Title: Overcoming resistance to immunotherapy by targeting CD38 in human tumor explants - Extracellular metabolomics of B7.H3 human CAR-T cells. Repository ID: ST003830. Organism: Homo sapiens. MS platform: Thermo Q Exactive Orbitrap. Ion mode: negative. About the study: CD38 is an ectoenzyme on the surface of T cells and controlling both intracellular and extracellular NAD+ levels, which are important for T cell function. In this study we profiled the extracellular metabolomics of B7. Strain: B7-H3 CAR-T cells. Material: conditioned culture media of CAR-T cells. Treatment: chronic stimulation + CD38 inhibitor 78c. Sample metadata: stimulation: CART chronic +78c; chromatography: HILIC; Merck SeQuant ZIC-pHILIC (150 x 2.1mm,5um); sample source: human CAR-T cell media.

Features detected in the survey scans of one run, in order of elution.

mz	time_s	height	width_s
252.941	515	5.3e5	9
132.886	515	4.6e5	14
294.009	515	4.1e5	7
159.845	515	3.6e5	9
190.072	515	3.0e5	9
230.066	515	3.0e5	13
327.036	515	2.5e5	10
266.803	515	2.4e5	14
464.980	515	2.4e5	6
282.777	515	2.1e5	8
211.931	515	2.1e5	10
158.993	515	2.0e5	16
251.945	515	1.7e5	6
88.004	516	1.0e6	8
160.025	516	6.5e5	17
288.908	516	6.3e5	16
228.064	516	6.0e5	16
317.062	516	5.7e5	9
198.982	516	4.0e5	12
438.984	516	4.0e5	12
227.067	516	3.2e5	9
387.003	516	2.4e5	5
284.124	516	2.1e5	9
210.842	516	1.6e5	7
471.078	518	1.6e6	18
71.014	518	1.4e6	9
130.889	518	1.1e6	15
196.985	518	1.1e6	13
261.072	518	8.9e5	13
332.067	518	6.5e5	9
320.062	518	5.1e5	13
203.103	518	3.9e5	8
217.082	518	3.7e5	14
291.035	518	3.6e5	6
97.973	518	3.4e5	20
292.103	518	3.1e5	13
214.012	518	2.5e5	15
281.106	518	2.4e5	8
393.101	518	2.2e5	6
283.958	518	2.2e5	8
164.056	518	2.0e5	8
290.087	519	1.4e6	15
145.019	519	1.4e6	10
273.072	519	2.8e5	25
178.975	519	2.7e5	12
162.012	519	1.8e5	13
206.030	519	1.6e5	14
106.041	519	1.6e5	10
286.911	520	1.4e6	16
199.048	520	3.2e5	16
140.976	520	2.4e5	8
240.032	520	2.1e5	9
277.050	520	1.9e5	9
223.008	520	1.5e5	8
128.892	521	8.4e5	14
326.064	521	8.2e5	13
171.012	521	2.6e5	23
195.976	521	1.9e5	8
126.031	521	1.9e5	8
234.061	522	5.6e5	13
130.051	522	4.7e5	13
130.957	522	4.2e5	23
483.041	522	2.4e5	7
214.049	523	7.0e5	16
178.051	523	4.4e5	13
248.053	523	3.7e5	22
102.019	523	3.2e5	16
164.839	523	3.0e5	8
166.009	523	2.8e5	7
291.083	523	2.5e5	14
88.004	524	1.3e6	15
275.053	524	8.8e5	17
116.035	524	8.7e5	11
164.012	524	8.1e5	8
470.082	524	7.8e5	17
285.025	524	6.1e5	21
162.842	524	6.1e5	3
391.032	524	5.7e5	8
72.943	524	5.6e5	12
284.033	524	5.5e5	15
233.043	524	5.1e5	8
280.049	524	4.9e5	9
158.045	524	4.0e5	10
144.066	524	3.9e5	26
152.883	524	3.7e5	17
217.118	524	2.8e5	5
242.051	524	2.8e5	15
154.014	524	2.8e5	16
196.064	524	2.7e5	24
156.103	524	2.1e5	9
217.018	526	1.4e6	10
112.999	526	1.2e6	16
158.082	526	8.8e5	8
506.058	526	8.4e5	16
241.029	526	7.9e5	12
192.066	526	7.5e5	10
187.024	526	6.5e5	13
199.019	526	6.1e5	11
142.051	526	5.6e5	54
217.014	526	5.6e5	10
371.082	526	5.0e5	8
567.118	526	4.6e5	9
110.899	526	3.5e5	21
155.011	526	3.5e5	15
112.015	526	3.3e5	12
243.025	526	3.0e5	8
125.001	526	2.9e5	14
170.045	526	2.7e5	7
183.006	526	2.6e5	6
83.025	526	2.4e5	40
217.021	527	1.2e6	10
323.062	527	1.2e6	30
160.842	527	1.1e6	10
291.071	527	8.0e5	7
159.030	527	5.4e5	26
549.055	527	4.9e5	12
402.085	527	4.8e5	9
237.061	527	4.5e5	9
108.902	527	4.5e5	21
114.019	527	4.2e5	9
216.943	527	3.9e5	10
534.217	527	3.6e5	22
173.045	527	3.4e5	14
475.056	527	3.4e5	13
294.178	527	3.2e5	9
164.836	527	3.1e5	7
154.998	527	2.7e5	25
182.045	527	2.5e5	10
218.039	527	2.5e5	18
329.152	527	2.4e5	23
202.072	527	2.3e5	20
146.045	527	2.1e5	10
142.998	528	1.2e6	13
162.839	528	1.1e6	9
305.051	528	7.2e5	32
425.063	528	7.2e5	11
801.834	528	5.4e5	8
226.012	528	3.8e5	10
245.958	528	3.7e5	6
472.081	528	3.5e5	18
370.113	528	3.1e5	8
151.026	528	2.6e5	11
132.954	528	2.3e5	9
170.833	528	2.2e5	7
151.051	528	1.8e5	8
554.158	529	1.3e6	9
306.099	529	1.3e6	7
212.020	529	9.8e5	11
84.951	529	9.6e5	13
294.069	529	9.4e5	8
123.061	529	8.6e5	9
351.121	529	8.3e5	11
111.008	529	8.1e5	11
215.015	529	7.8e5	15
231.051	529	6.6e5	10
322.082	529	6.5e5	13
362.089	529	6.1e5	6
135.045	529	5.1e5	86
493.100	529	4.9e5	18
263.017	529	4.6e5	7
559.133	529	4.1e5	8
496.147	529	4.0e5	9
110.072	529	3.9e5	11
214.017	529	3.5e5	10
264.072	529	3.2e5	29
201.801	529	2.9e5	6
378.084	529	2.8e5	21
427.060	529	2.8e5	9
316.026	529	2.8e5	9
285.033	529	2.3e5	15
162.070	529	2.2e5	9
300.039	529	2.2e5	13
127.998	529	1.6e5	23
195.810	530	1.5e6	8
84.009	530	9.3e5	171
298.114	530	7.6e5	10
194.049	530	7.3e5	9
407.099	530	5.4e5	8
134.865	530	4.5e5	11
275.040	530	3.4e5	13
368.072	530	2.7e5	10
142.087	530	2.3e5	11
350.089	530	2.1e5	8
130.062	531	1.3e6	6
155.059	531	5.7e5	14
74.025	531	5.2e5	14
214.946	531	3.5e5	10
170.093	531	2.9e5	11
269.978	531	2.6e5	8
424.067	531	2.4e5	8
349.058	533	1.3e6	13
439.148	533	9.8e5	11
199.804	533	8.2e5	8
137.035	533	4.4e5	16
179.019	533	3.8e5	19
215.055	533	3.7e5	7
136.051	533	3.5e5	11
348.061	533	3.5e5	20
291.083	533	3.1e5	6
162.012	533	3.0e5	17
